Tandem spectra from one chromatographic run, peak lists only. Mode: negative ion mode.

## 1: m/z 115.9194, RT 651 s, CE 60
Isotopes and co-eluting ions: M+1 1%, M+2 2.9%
(115.9193 | 837) (100.9244 | 650)
(99.9243 | 10000) (97.9298 | 111)

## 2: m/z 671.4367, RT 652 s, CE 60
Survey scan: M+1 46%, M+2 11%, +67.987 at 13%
(473.1297 | 10000) (243.8484 | 9795)
(63.9349 | 7349) (63.9093 | 7769)

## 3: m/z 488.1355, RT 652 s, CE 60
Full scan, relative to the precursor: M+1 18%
(297.6945 | 1228) (218.0761 | 925)
(147.8260 | 986) (116.9274 | 2303)
(99.9243 | 10000) (73.9754 | 857)
(56.9993 | 797)

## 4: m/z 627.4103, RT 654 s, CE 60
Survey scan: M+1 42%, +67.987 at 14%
(563.3500 | 10000) (295.2219 | 8906)
(109.0380 | 8013) (104.9385 | 9009)
(67.9667 | 9214)

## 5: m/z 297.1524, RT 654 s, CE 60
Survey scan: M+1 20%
(183.0110 | 10000) (119.0489 | 4585)
(94.9436 | 1087) (91.0581 | 1328)
(79.9559 | 1636) (60.0865 | 805)
(58.0333 | 807)

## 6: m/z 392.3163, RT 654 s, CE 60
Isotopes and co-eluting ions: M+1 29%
(297.1676 | 10000) (235.7667 | 9277)
(233.2654 | 7974) (149.1577 | 9111)
(101.9789 | 8438) (54.9557 | 6919)
(52.9466 | 6748)

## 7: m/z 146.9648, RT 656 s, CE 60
(61.9869 | 10000)

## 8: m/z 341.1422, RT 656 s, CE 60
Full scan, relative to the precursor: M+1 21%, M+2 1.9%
(197.9810 | 146) (168.0771 | 118)
(164.1155 | 162) (117.9272 | 615)
(116.9271 | 9683) (115.9193 | 1741)
(100.9322 | 544) (100.9247 | 477)
(99.9243 | 10000) (84.9375 | 153)
(81.1054 | 121)

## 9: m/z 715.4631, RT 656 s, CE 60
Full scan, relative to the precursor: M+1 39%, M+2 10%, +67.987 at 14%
(326.9081 | 2910) (199.8518 | 2842)
(133.9521 | 2739) (133.0654 | 10000)
(112.8655 | 2651) (82.8947 | 3010)
(75.0070 | 2607)

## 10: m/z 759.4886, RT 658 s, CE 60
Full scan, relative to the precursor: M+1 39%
(492.7488 | 7964) (469.0542 | 7563)
(233.8749 | 7275) (135.0765 | 6968)
(61.9869 | 10000)

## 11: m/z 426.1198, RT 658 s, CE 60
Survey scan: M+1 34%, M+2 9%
(119.0906 | 1411) (116.9271 | 8979)
(99.9247 | 10000) (82.0120 | 1593)

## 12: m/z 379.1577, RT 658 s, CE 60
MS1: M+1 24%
(135.8811 | 294) (116.9272 | 7866)
(115.9191 | 1261) (100.9242 | 375)
(99.9243 | 10000)

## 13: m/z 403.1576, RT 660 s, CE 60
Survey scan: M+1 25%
(219.8301 | 539) (116.9273 | 5640)
(115.9194 | 1207) (99.9244 | 10000)

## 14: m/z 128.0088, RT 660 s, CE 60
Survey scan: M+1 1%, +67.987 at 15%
(115.0203 | 4480) (99.9244 | 10000)
(92.3448 | 9111) (92.3398 | 9326)
(76.8006 | 5234) (65.4563 | 3916)
(50.3881 | 3662)

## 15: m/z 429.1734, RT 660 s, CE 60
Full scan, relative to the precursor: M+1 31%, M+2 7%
(125.0265 | 224) (116.9271 | 4756)
(115.9192 | 1289) (99.9243 | 10000)
(57.0009 | 213) (52.0707 | 191)

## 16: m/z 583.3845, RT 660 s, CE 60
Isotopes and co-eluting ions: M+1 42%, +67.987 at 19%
(521.2121 | 3132) (258.2142 | 2744)
(178.7944 | 2600) (133.0644 | 10000)
(81.0776 | 2527) (67.0962 | 2329)

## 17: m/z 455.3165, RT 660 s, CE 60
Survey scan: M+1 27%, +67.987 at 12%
(447.7673 | 2159) (210.0030 | 1932)
(131.0518 | 1973) (115.9194 | 4329)
(99.9242 | 10000) (61.9868 | 3066)

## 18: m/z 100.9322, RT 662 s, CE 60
(100.9594 | 92) (100.9321 | 738)
(100.9245 | 793) (99.9243 | 10000)

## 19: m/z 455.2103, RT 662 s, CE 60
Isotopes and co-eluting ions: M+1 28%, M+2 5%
(240.9555 | 353) (196.9101 | 374)
(116.9273 | 4734) (115.9193 | 6602)
(100.9322 | 2137) (100.9253 | 409)
(99.9243 | 10000) (88.9973 | 332)
(77.0874 | 352) (71.0122 | 489)
(62.9435 | 288) (61.9869 | 323)

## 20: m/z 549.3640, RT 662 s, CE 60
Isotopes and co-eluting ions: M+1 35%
(521.1829 | 10000) (432.3779 | 8271)
(366.0647 | 7896) (125.0939 | 7642)
(52.0698 | 5864)

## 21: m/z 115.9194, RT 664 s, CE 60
(115.9192 | 987) (100.9245 | 678)
(99.9243 | 10000) (92.3401 | 152)

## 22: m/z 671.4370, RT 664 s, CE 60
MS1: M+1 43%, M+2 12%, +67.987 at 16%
(657.7491 | 4409) (314.7515 | 3831)
(264.9102 | 4883) (133.0647 | 10000)
(61.9867 | 4092)

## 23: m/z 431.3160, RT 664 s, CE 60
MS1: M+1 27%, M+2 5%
(431.3151 | 944) (422.2175 | 736)
(411.1686 | 698) (256.0337 | 690)
(179.9618 | 602) (161.0071 | 647)
(135.0438 | 10000) (128.1299 | 661)
(122.0358 | 2732) (107.0487 | 7705)
(107.0228 | 727)

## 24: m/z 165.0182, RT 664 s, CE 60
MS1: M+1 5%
(117.1565 | 8975) (92.3416 | 10000)
(77.4874 | 7651) (77.3897 | 8311)
(68.4361 | 7842) (54.3859 | 9648)
(54.1204 | 7954)

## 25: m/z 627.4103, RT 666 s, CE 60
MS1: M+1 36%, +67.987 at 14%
(362.3820 | 7690) (329.7213 | 8076)
(158.2042 | 6294) (133.0645 | 8979)
(74.9090 | 6567) (61.9868 | 10000)

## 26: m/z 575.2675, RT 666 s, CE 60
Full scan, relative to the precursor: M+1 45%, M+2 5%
(521.1957 | 1960) (507.0059 | 1884)
(497.4914 | 1757) (474.4370 | 2068)
(428.0167 | 1780) (116.9269 | 3230)
(99.9241 | 10000) (76.0427 | 1429)
(75.9759 | 1617) (75.0124 | 1610)

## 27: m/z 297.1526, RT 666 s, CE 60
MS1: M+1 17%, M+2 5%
(231.0214 | 573) (220.0345 | 545)
(183.0111 | 10000) (119.0482 | 4211)
(79.9560 | 1315)

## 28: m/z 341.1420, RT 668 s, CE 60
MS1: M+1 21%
(287.9870 | 413) (260.7840 | 454)
(116.9270 | 10000) (115.9196 | 644)
(100.9323 | 409) (99.9243 | 9624)
(61.9868 | 587)

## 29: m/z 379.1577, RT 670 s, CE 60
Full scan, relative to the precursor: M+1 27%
(117.9274 | 432) (116.9272 | 8530)
(115.9193 | 1194) (100.9245 | 350)
(99.9243 | 10000)

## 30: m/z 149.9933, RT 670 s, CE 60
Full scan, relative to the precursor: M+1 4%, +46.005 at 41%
(118.8984 | 10000) (108.1369 | 3982)
(106.6967 | 3503) (100.3637 | 3743)
(92.4715 | 4016) (82.6692 | 3657)
(79.4201 | 3804) (77.5273 | 3921)
(66.3916 | 3750) (56.4828 | 3303)
(50.2233 | 3105)

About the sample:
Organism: Rattus norvegicus
Acquired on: Thermo Q Exactive Orbitrap
Sample: material: feces; time: 2 weeks; health: CCl4-induced liver fibrosis; dose: 100 mg/kg body weight; chromatography: Reversed phase; ACQUITY UPLC HSS T3 (100 x 2.1mm, 1.8um)
Project: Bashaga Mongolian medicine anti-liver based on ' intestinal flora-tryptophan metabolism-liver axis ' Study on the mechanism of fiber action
